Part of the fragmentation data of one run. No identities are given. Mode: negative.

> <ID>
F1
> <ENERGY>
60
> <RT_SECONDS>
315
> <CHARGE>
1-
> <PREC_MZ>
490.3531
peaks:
56.025, 71
116.070, 100
116.107, 81
134.005, 78
293.303, 89
END

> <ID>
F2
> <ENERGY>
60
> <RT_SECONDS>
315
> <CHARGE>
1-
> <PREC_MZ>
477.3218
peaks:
64.089, 72
79.956, 100
80.964, 65
92.115, 61
419.363, 78
END

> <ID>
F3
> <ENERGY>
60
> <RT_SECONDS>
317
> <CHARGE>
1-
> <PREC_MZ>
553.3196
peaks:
61.987, 23
62.068, 3
79.956, 100
80.964, 3
95.951, 17
96.959, 45
144.183, 4
151.006, 4
224.140, 4
240.873, 3
278.743, 3
373.361, 3
END

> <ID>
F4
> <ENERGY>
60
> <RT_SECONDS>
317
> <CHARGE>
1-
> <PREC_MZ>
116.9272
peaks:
99.924, 100
100.924, 11
116.927, 12
END

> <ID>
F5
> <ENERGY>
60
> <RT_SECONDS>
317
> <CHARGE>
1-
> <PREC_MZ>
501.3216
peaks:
61.987, 100
119.973, 22
149.020, 22
267.224, 20
281.307, 21
477.977, 26
501.324, 64
END

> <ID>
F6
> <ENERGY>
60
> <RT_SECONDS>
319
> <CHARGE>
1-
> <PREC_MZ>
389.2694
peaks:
57.899, 62
79.956, 100
119.861, 72
242.968, 90
272.150, 85
340.001, 75
389.269, 90
END

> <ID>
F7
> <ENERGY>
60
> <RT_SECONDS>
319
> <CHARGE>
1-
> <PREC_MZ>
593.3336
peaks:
155.191, 74
228.168, 78
232.976, 87
302.069, 88
401.803, 100
END

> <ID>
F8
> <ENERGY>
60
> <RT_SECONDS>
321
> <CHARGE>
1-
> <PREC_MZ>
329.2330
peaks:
55.290, 20
57.398, 21
77.529, 26
92.339, 30
92.344, 100
104.747, 21
171.602, 27
184.944, 26
END

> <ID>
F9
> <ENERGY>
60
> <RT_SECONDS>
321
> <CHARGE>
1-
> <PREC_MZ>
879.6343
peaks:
69.902, 58
112.110, 63
130.027, 70
183.786, 63
347.372, 61
461.689, 70
727.850, 100
809.891, 69
END

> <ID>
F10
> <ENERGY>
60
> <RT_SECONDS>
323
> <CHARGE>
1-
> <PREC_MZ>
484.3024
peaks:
61.987, 100
END

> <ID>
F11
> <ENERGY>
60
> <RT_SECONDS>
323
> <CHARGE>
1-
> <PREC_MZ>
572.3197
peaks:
60.922, 5
61.987, 100
74.990, 6
337.942, 6
396.772, 6
398.773, 6
521.114, 8
END

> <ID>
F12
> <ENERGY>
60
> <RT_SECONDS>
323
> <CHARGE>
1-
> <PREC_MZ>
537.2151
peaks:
52.966, 10
61.987, 56
77.952, 12
79.956, 79
84.895, 16
96.959, 100
102.922, 14
391.286, 17
END

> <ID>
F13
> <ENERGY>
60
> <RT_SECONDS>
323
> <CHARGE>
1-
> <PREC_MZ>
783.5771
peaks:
61.029, 69
120.088, 74
157.900, 89
162.024, 81
285.952, 100
END

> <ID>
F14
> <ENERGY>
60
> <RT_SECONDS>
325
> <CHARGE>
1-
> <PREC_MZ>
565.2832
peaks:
61.987, 30
70.933, 11
79.956, 93
96.959, 100
96.991, 11
194.147, 12
399.287, 14
440.850, 13
458.053, 14
END

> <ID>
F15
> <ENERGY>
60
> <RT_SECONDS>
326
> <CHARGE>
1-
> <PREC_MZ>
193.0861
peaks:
61.987, 33
97.080, 13
101.923, 62
177.055, 100
193.087, 22
END

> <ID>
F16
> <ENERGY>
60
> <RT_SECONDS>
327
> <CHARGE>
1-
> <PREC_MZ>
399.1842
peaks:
79.956, 100
80.964, 26
96.958, 5
126.141, 5
156.142, 5
284.894, 5
399.185, 6
END

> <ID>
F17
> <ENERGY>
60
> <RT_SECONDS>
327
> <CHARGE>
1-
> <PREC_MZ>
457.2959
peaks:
61.987, 100
79.956, 55
137.141, 55
187.016, 58
241.958, 52
END

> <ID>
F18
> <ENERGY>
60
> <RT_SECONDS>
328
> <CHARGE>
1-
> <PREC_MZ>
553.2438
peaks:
61.987, 86
79.956, 100
80.964, 9
81.952, 11
95.951, 38
96.959, 99
98.955, 8
109.028, 9
124.006, 16
133.065, 15
137.023, 30
161.060, 28
162.067, 38
174.068, 9
175.075, 39
257.977, 9
274.750, 9
300.175, 8
532.580, 8
END

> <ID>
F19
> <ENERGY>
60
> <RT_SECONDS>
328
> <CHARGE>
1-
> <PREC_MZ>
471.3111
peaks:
61.987, 100
70.926, 15
79.956, 22
96.959, 31
202.186, 22
221.106, 20
341.205, 18
363.402, 21
471.305, 20
END

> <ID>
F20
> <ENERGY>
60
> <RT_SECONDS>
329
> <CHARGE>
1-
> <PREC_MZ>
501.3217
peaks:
61.987, 100
79.013, 7
83.049, 12
96.959, 68
268.741, 8
278.236, 8
295.060, 8
323.861, 9
402.709, 11
439.054, 9
501.320, 15
END

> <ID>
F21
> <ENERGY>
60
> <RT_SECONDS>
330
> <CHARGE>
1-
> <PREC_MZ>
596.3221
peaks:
61.987, 8
66.086, 5
104.049, 10
118.029, 7
120.952, 6
131.036, 31
132.044, 69
144.044, 10
147.032, 10
159.031, 7
160.039, 100
162.055, 12
196.145, 6
399.009, 6
467.847, 7
514.357, 5
547.397, 6
END

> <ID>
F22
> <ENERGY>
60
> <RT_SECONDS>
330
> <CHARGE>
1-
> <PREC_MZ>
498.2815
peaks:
61.987, 100
79.956, 2
92.344, 4
END

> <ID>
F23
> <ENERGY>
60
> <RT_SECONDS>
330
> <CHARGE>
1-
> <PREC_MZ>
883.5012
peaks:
85.088, 75
208.094, 77
219.019, 77
325.825, 100
407.015, 89
429.418, 83
647.684, 96
END

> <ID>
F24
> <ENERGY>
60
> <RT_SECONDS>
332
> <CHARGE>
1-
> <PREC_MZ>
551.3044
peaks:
57.051, 2
61.987, 17
79.956, 28
80.963, 4
95.951, 15
96.959, 100
160.841, 4
456.771, 2
463.509, 3
END

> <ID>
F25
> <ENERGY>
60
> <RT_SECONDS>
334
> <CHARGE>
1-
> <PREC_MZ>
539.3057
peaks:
60.084, 2
61.987, 20
79.956, 20
80.963, 5
95.950, 3
96.959, 100
321.674, 2
349.865, 2
373.270, 2
511.107, 3
END

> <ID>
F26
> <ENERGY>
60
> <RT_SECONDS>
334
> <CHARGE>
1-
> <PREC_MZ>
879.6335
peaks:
62.890, 66
114.996, 75
118.840, 66
127.975, 71
264.832, 73
357.836, 74
448.200, 87
487.344, 93
625.746, 100
718.326, 97
730.442, 85
750.076, 85
END

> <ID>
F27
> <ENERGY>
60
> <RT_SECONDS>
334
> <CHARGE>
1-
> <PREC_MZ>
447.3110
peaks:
61.987, 89
86.980, 100
235.023, 83
236.266, 90
END

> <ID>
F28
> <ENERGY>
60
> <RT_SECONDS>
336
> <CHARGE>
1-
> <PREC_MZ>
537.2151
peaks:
57.033, 9
58.905, 8
63.017, 8
79.956, 71
80.964, 17
87.923, 10
96.959, 100
103.919, 36
205.800, 10
391.285, 69
406.030, 10
438.367, 10
445.204, 63
446.206, 11
459.878, 9
459.951, 9
END

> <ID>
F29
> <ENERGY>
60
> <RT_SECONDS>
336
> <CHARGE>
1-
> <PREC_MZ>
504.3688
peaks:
66.966, 14
69.925, 17
79.956, 31
96.959, 40
129.920, 21
130.086, 100
182.075, 18
199.246, 19
END

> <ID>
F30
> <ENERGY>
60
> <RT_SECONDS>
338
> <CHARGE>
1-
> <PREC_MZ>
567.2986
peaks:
61.987, 2
79.956, 29
80.964, 5
95.951, 6
96.959, 100
567.302, 2
END

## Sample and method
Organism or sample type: Rattus norvegicus
Acquired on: Thermo Q Exactive Orbitrap
Sample: material: feces; time: 2 weeks; treatment: Rhododendron molle extract; health: CCl4-induced liver fibrosis; dose: 0.315 g/kg body weight
Dataset: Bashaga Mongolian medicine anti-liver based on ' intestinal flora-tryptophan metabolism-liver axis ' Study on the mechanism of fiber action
